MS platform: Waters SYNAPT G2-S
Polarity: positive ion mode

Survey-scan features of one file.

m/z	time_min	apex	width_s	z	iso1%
914.682	10.95	4.4e2	19	-	-
522.597	10.97	5.9e2	14	-	-
645.461	10.97	5.5e2	15	-	-
577.334	10.97	4.3e2	27	-	-
664.507	10.99	2.4e3	9	2	66
611.452	10.99	5.6e2	7	-	-
859.710	10.99	5.1e2	24	-	-
826.636	11.01	5.2e2	5	1	74
626.658	11.02	3.3e3	10	1	53
797.616	11.02	1.0e3	8	-	-
485.301	11.05	3.4e3	12	1	35
469.327	11.05	3.2e3	12	1	36
355.285	11.05	8.6e2	6	-	-
304.299	11.05	6.6e2	67	-	-
665.519	11.05	5.4e2	10	-	-
848.767	11.05	5.4e2	21	-	-
872.722	11.05	5.3e2	6	-	-
836.768	11.05	4.8e2	43	1	73
823.752	11.05	4.7e2	5	-	-
447.343	11.05	4.1e2	13	-	-
871.696	11.05	4.0e2	8	-	-
775.617	11.05	3.8e2	35	-	-
462.290	11.07	5.1e2	16	-	-
621.438	11.07	4.3e2	6	-	-
641.585	11.09	1.1e3	5	-	-
829.662	11.09	5.2e2	10	-	-
844.687	11.10	4.3e2	13	-	-
640.585	11.12	4.7e3	6	1	46
752.585	11.12	1.9e3	4	1	59
559.517	11.12	4.3e2	7	-	-
825.767	11.12	4.1e2	28	-	-
856.729	11.12	4.0e2	17	-	-
782.603	11.14	4.4e2	9	-	-
512.414	11.14	3.9e2	33	-	-
621.448	11.15	5.4e2	19	1	55
522.596	11.15	4.1e2	23	-	-
610.576	11.17	7.9e2	5	-	-
601.433	11.19	4.5e2	35	-	-
691.488	11.19	4.4e2	35	1	61
593.416	11.21	4.8e3	8	1	42
577.442	11.21	2.7e3	8	1	28
383.314	11.21	1.0e3	9	1	21
532.468	11.21	3.9e2	4	-	-
572.488	11.22	1.8e3	6	1	51
448.376	11.22	6.6e2	5	-	-
831.682	11.22	5.7e2	18	-	-
719.531	11.22	5.5e2	4	-	-
684.575	11.22	4.7e2	21	-	-
826.632	11.22	4.4e2	6	-	-
708.561	11.24	1.5e3	5	1	53
836.760	11.24	4.6e2	13	-	-
689.533	11.24	3.9e2	21	-	-
845.696	11.26	8.5e2	26	-	-
680.476	11.26	6.9e2	8	1	51
473.304	11.26	3.9e2	33	-	-
685.433	11.27	8.2e3	7	1	45
701.408	11.27	8.0e3	7	1	42
607.391	11.27	1.0e3	8	-	-
721.505	11.27	6.4e2	11	1	44
551.328	11.27	4.9e2	9	-	-
859.714	11.27	4.9e2	13	-	-
732.510	11.29	7.9e2	20	-	-
666.600	11.29	7.8e2	15	1	39
705.503	11.29	6.1e2	30	-	-
680.483	11.29	5.5e2	10	1	65
870.649	11.29	4.0e2	19	-	-
731.492	11.29	3.9e2	11	-	-
796.736	11.32	7.9e2	9	1	69
876.796	11.32	7.7e2	16	1	47
843.679	11.32	7.5e2	18	-	-
817.663	11.32	6.9e2	22	-	-
897.731	11.32	6.7e2	16	-	-
869.702	11.32	5.6e2	16	-	-
240.231	11.32	4.9e2	21	-	-
326.377	11.32	4.7e2	19	-	-
708.509	11.32	4.5e2	6	1	55
512.377	11.32	4.5e2	41	-	-
430.389	11.32	4.3e2	17	-	-
393.295	11.32	4.1e2	5	-	-
816.652	11.32	4.1e2	25	-	-
614.482	11.32	4.0e2	8	-	-
898.770	11.32	4.0e2	25	1	80
664.534	11.34	1.9e3	3	-	-
441.298	11.34	6.2e2	19	-	-
551.502	11.34	5.2e2	16	-	-
732.575	11.34	4.7e2	11	-	-
789.631	11.34	4.1e2	34	-	-
693.527	11.35	1.8e3	10	2	64
772.524	11.35	4.2e2	16	1	66
442.300	11.35	4.1e2	14	-	-
814.586	11.37	5.2e2	8	1	62
920.741	11.37	4.7e2	30	-	-
469.328	11.39	2.3e3	5	-	-
829.667	11.39	5.4e2	24	-	-
550.342	11.39	5.1e2	27	-	-
829.724	11.39	4.1e2	31	-	-
509.319	11.41	8.1e2	10	-	-
701.402	11.41	4.0e2	9	-	-
583.403	11.42	4.3e2	22	-	-
361.365	11.44	6.5e2	67	-	-
815.710	11.44	4.0e2	21	-	-
844.679	11.44	3.8e2	19	-	-
738.572	11.46	7.0e2	22	-	-
920.729	11.46	5.6e2	13	1	66
817.656	11.46	5.2e2	9	-	-
801.636	11.46	3.8e2	11	-	-
570.596	11.47	2.9e3	5	1	39
845.705	11.47	6.3e2	8	-	-
814.572	11.47	5.3e2	7	-	-
672.542	11.47	4.3e2	7	-	-
689.485	11.49	5.0e2	32	-	-
858.702	11.49	3.9e2	33	-	-
831.686	11.51	5.3e2	17	-	-
577.340	11.51	3.8e2	16	-	-
333.334	11.53	1.4e3	259	-	-
531.407	11.53	8.8e2	4	-	-
553.387	11.53	8.4e2	4	1	41
747.556	11.53	6.1e2	20	-	-
815.655	11.53	5.6e2	21	-	-
919.706	11.56	6.2e2	7	-	-
747.570	11.56	3.8e2	9	-	-
731.575	11.56	3.8e2	25	-	-
544.455	11.59	8.2e2	8	-	-
764.557	11.59	7.7e2	19	-	-
821.739	11.59	6.6e2	9	-	-
577.439	11.59	5.3e2	5	-	-
733.529	11.59	5.3e2	8	-	-
811.755	11.59	5.2e2	24	-	-
816.657	11.59	4.0e2	25	-	-
814.581	11.59	3.9e2	18	-	-
395.167	11.59	3.9e2	49	-	-
900.792	11.59	3.8e2	12	-	-
1019.772	11.61	6.3e3	7	-	-
1035.746	11.61	4.2e3	3	1	57
790.572	11.61	6.3e2	23	1	54
792.587	11.61	4.2e2	29	-	-
462.389	11.61	4.0e2	5	-	-
816.590	11.62	9.4e2	13	-	-
645.457	11.62	5.1e2	13	-	-
841.674	11.62	4.0e2	10	-	-
638.557	11.64	5.6e2	5	-	-
489.285	11.64	5.5e2	57	-	-
994.730	11.66	3.8e2	11	-	-
829.663	11.71	5.2e2	17	1	50
843.675	11.71	4.6e2	10	-	-
827.631	11.71	4.4e2	18	-	-
722.548	11.73	1.3e3	12	2	85
817.591	11.73	5.4e2	9	-	-
846.694	11.73	5.1e2	25	-	-
814.590	11.73	4.4e2	23	1	72
827.654	11.73	4.2e2	12	-	-
351.016	11.73	4.1e2	32	-	-
823.761	11.73	4.0e2	13	-	-
388.392	11.73	3.9e2	25	-	-
445.262	11.74	7.9e2	80	-	-
430.388	11.74	4.2e2	37	-	-
171.151	11.76	4.3e2	11	-	-
950.710	11.76	4.3e2	14	-	-
722.553	11.79	1.2e3	11	-	-
745.536	11.79	5.7e2	19	-	-
817.676	11.79	4.2e2	14	-	-
506.315	11.81	5.9e2	27	-	-
539.373	11.81	5.6e2	11	-	-
717.508	11.81	4.4e2	16	-	-
493.348	11.86	8.2e2	15	-	-
782.720	11.86	7.2e2	5	-	-
848.766	11.86	6.9e2	7	-	-
836.769	11.86	6.9e2	6	-	-
810.740	11.86	5.8e2	18	-	-
801.692	11.86	5.4e2	11	-	-
851.783	11.86	4.9e2	8	-	-
846.703	11.86	4.7e2	12	-	-
862.788	11.86	4.5e2	12	-	-
739.574	11.86	4.4e2	19	-	-
870.743	11.86	4.4e2	6	-	-
770.564	11.86	4.2e2	24	-	-
827.705	11.86	3.9e2	26	-	-
843.683	11.87	7.8e2	9	-	-
906.692	11.87	7.0e2	11	1	67
863.662	11.87	4.1e2	15	-	-
533.307	11.91	5.4e2	15	1	25
635.490	11.91	4.2e2	11	-	-
871.699	11.91	4.2e2	24	-	-
271.060	11.91	4.2e2	32	-	-
829.724	11.91	3.8e2	21	-	-
714.583	11.91	3.8e2	9	-	-
832.683	11.94	4.6e2	10	-	-
645.460	11.96	6.0e2	50	-	-
304.301	11.96	5.5e2	5	-	-
686.557	11.96	4.9e2	9	-	-
583.405	11.96	3.8e2	8	-	-
841.664	11.98	4.9e2	15	-	-
859.704	11.98	4.5e2	28	-	-
552.632	11.98	3.9e2	26	-	-
870.650	11.99	5.4e2	52	-	-
838.776	12.01	6.2e2	19	-	-
395.205	12.01	5.1e2	27	-	-
919.714	12.01	4.6e2	6	-	-
301.075	12.01	4.4e2	22	-	-
872.720	12.01	4.1e2	23	-	-
726.538	12.01	4.1e2	15	1	52
946.759	12.01	4.0e2	15	-	-
601.433	12.03	4.6e2	86	-	-
898.776	12.05	6.6e2	23	-	-
577.333	12.05	4.3e2	54	-	-
638.479	12.05	4.3e2	13	-	-
864.676	12.06	5.0e2	21	-	-
171.149	12.06	4.8e2	109	-	-
756.630	12.06	4.2e2	12	-	-
869.705	12.06	3.9e2	17	-	-
843.701	12.06	3.8e2	8	-	-
826.633	12.08	5.2e2	10	-	-
895.716	12.08	4.1e2	15	-	-
752.067	12.10	6.8e2	9	2	74
876.800	12.10	6.6e2	46	-	-
357.211	12.10	6.4e2	80	-	-
495.351	12.10	5.0e2	55	-	-
818.632	12.10	5.0e2	13	1	62
788.638	12.10	4.2e2	8	-	-
696.597	12.10	3.9e2	12	-	-
775.583	12.10	3.9e2	23	-	-
230.248	12.13	1.2e3	117	1	20
810.751	12.13	8.5e2	34	-	-
817.664	12.13	7.9e2	12	1	58
796.736	12.13	7.7e2	25	-	-
822.748	12.13	6.6e2	11	-	-
834.750	12.13	6.5e2	7	-	-
897.722	12.13	6.4e2	8	-	-
775.610	12.13	6.4e2	10	-	-
825.772	12.13	5.5e2	44	-	-
849.773	12.13	5.3e2	7	-	-
788.632	12.13	5.2e2	18	-	-
719.523	12.13	5.2e2	18	-	-
855.686	12.13	5.0e2	27	-	-
793.592	12.13	4.9e2	12	-	-
670.560	12.13	4.9e2	17	-	-
768.705	12.13	4.8e2	18	-	-
799.677	12.13	4.3e2	5	-	-
442.300	12.13	4.2e2	20	-	-
718.563	12.13	4.0e2	6	-	-
739.573	12.13	4.0e2	14	-	-
852.795	12.13	3.9e2	33	-	-
414.268	12.13	3.8e2	18	-	-
871.723	12.14	5.1e2	9	-	-
809.571	12.14	5.0e2	12	1	37
577.442	12.14	4.9e2	36	-	-
789.626	12.14	4.8e2	24	-	-
820.648	12.14	4.5e2	24	-	-
354.285	12.14	4.3e2	13	-	-
742.615	12.14	4.0e2	14	-	-
816.657	12.14	3.9e2	23	-	-
921.736	12.14	3.8e2	15	-	-
751.569	12.16	1.2e3	13	2	74
691.489	12.18	9.7e2	15	-	-
876.712	12.18	3.9e2	19	-	-
675.514	12.19	4.6e2	20	-	-
752.582	12.19	4.1e2	12	-	-
826.620	12.21	6.5e2	13	-	-
829.668	12.21	6.5e2	30	-	-
663.455	12.21	5.5e2	9	-	-
873.727	12.21	4.6e2	30	-	-
550.344	12.21	4.3e2	33	-	-
776.622	12.21	3.8e2	34	1	59
692.493	12.23	5.0e2	17	-	-
706.504	12.25	4.2e2	18	-	-
838.783	12.25	4.1e2	34	-	-
815.660	12.25	4.0e2	9	-	-
850.791	12.25	4.0e2	9	-	-
832.683	12.30	4.9e2	43	-	-
864.795	12.30	3.8e2	22	-	-
869.689	12.30	3.8e2	14	-	-
539.379	12.31	8.9e2	13	-	-
717.496	12.31	4.0e2	6	-	-
255.065	12.31	3.8e2	18	-	-
578.657	12.35	1.0e3	12	1	38
782.596	12.35	5.6e2	50	-	-
885.729	12.35	3.9e2	14	-	-
850.781	12.37	9.0e2	11	1	51
843.682	12.37	7.1e2	39	-	-
770.557	12.37	4.8e2	17	-	-
829.723	12.37	4.6e2	18	-	-
395.166	12.37	4.5e2	22	-	-
668.617	12.39	6.2e3	7	1	43
536.164	12.39	4.2e3	6	1	41
429.239	12.39	1.0e3	35	-	-
824.772	12.39	9.9e2	10	-	-
897.730	12.39	7.7e2	21	-	-
836.761	12.39	6.9e2	10	-	-
794.718	12.39	6.8e2	25	-	-
808.738	12.39	6.7e2	9	-	-
782.718	12.39	6.4e2	10	-	-
844.682	12.39	6.1e2	16	-	-
859.707	12.39	5.9e2	11	-	-
815.637	12.39	4.9e2	7	-	-
815.703	12.39	4.6e2	27	1	79
902.813	12.39	4.6e2	31	-	-
864.678	12.39	4.4e2	6	-	-
1096.843	12.39	4.3e2	8	-	-
689.483	12.41	7.3e2	31	1	34
778.573	12.41	5.8e2	19	1	41
801.692	12.41	3.8e2	49	-	-
556.404	12.43	8.3e2	74	-	-
689.474	12.43	8.2e2	10	-	-
829.668	12.43	5.2e2	16	-	-
919.700	12.43	4.9e2	18	1	51
838.787	12.43	4.2e2	8	-	-
783.598	12.43	3.8e2	43	-	-
803.647	12.45	5.8e2	31	-	-
733.513	12.45	5.0e2	22	-	-
705.537	12.45	4.0e2	11	-	-
902.730	12.45	4.0e2	11	-	-
845.690	12.46	7.7e2	14	-	-
891.670	12.46	4.9e2	46	-	-
776.538	12.48	5.1e2	22	-	-
556.439	12.48	4.1e2	15	-	-
638.606	12.50	1.4e3	7	1	48
858.699	12.50	5.1e2	18	-	-
774.542	12.51	1.1e3	20	-	-
365.135	12.51	5.0e2	18	-	-
395.206	12.51	4.5e2	35	-	-
688.476	12.53	7.5e2	9	-	-
761.566	12.53	4.7e2	15	-	-
813.596	12.53	3.9e2	20	-	-
489.207	12.55	6.3e2	55	-	-
780.592	12.57	7.7e2	17	2	65
284.330	12.57	7.0e2	13	-	-
533.303	12.57	5.0e2	7	-	-
402.357	12.57	4.1e2	32	-	-
857.703	12.57	4.1e2	14	-	-
258.279	12.58	6.6e2	95	-	-
871.723	12.58	6.2e2	18	-	-
844.680	12.58	4.3e2	14	-	-
816.589	12.60	1.0e3	13	1	64
826.630	12.60	6.5e2	20	-	-
831.688	12.60	6.0e2	19	-	-
462.290	12.62	4.6e2	13	-	-
577.333	12.63	6.0e2	30	-	-
775.544	12.63	5.1e2	26	-	-
782.725	12.63	4.1e2	32	-	-
810.753	12.66	1.1e3	8	1	32
509.322	12.66	1.0e3	28	-	-
824.766	12.66	9.7e2	41	1	61
649.478	12.66	8.6e2	9	1	42
831.680	12.66	8.3e2	60	-	-
815.647	12.66	8.2e2	10	-	-
817.668	12.66	8.1e2	39	-	-
871.711	12.66	7.8e2	17	-	-
836.768	12.66	7.7e2	9	-	-
869.695	12.66	6.8e2	14	-	-
876.800	12.66	6.7e2	6	-	-
269.100	12.66	6.3e2	9	-	-
355.285	12.66	6.3e2	14	-	-
522.386	12.66	6.2e2	11	-	-
855.679	12.66	6.2e2	13	-	-
846.699	12.66	6.0e2	11	-	-
789.638	12.66	5.8e2	11	1	81
694.633	12.66	5.4e2	14	-	-
848.767	12.66	5.3e2	16	-	-
827.627	12.66	5.2e2	26	-	-
733.537	12.66	5.1e2	25	-	-
827.710	12.66	4.9e2	6	-	-
919.710	12.66	4.8e2	28	1	89
823.754	12.66	4.8e2	28	-	-
537.485	12.66	4.5e2	41	-	-
621.360	12.66	4.5e2	35	-	-
442.299	12.66	4.4e2	12	-	-
897.770	12.66	4.3e2	6	-	-
809.739	12.66	4.2e2	8	-	-
768.712	12.66	4.0e2	11	-	-
485.303	12.68	5.2e2	14	-	-
701.529	12.68	5.0e2	8	-	-
811.589	12.68	4.1e2	12	-	-
830.671	12.68	3.9e2	43	-	-
473.304	12.68	3.9e2	4	-	-
898.733	12.70	4.5e2	31	-	-
813.628	12.70	4.3e2	12	-	-
628.548	12.70	4.1e2	25	-	-
719.520	12.71	6.9e2	26	-	-
738.570	12.71	5.7e2	28	-	-
815.661	12.71	4.3e2	9	-	-
688.483	12.73	1.0e3	56	-	-
845.697	12.73	8.2e2	32	-	-
820.737	12.73	5.8e2	25	-	-
825.775	12.73	5.1e2	11	-	-
808.744	12.73	4.9e2	9	-	-
556.412	12.73	4.8e2	11	-	-
851.788	12.73	4.4e2	23	-	-
577.441	12.73	3.9e2	28	-	-
644.456	12.75	1.4e3	221	1	45
649.479	12.75	7.8e2	12	-	-
717.507	12.75	6.9e2	13	1	50
844.690	12.77	4.0e2	34	-	-
702.534	12.77	3.9e2	27	-	-
1040.779	12.78	7.8e2	14	1	61
703.547	12.78	4.9e2	10	-	-
838.781	12.78	4.8e2	20	-	-
633.511	12.78	3.8e2	24	-	-
715.488	12.78	3.8e2	24	-	-
789.633	12.80	7.3e2	7	-	-
841.674	12.80	5.2e2	15	-	-
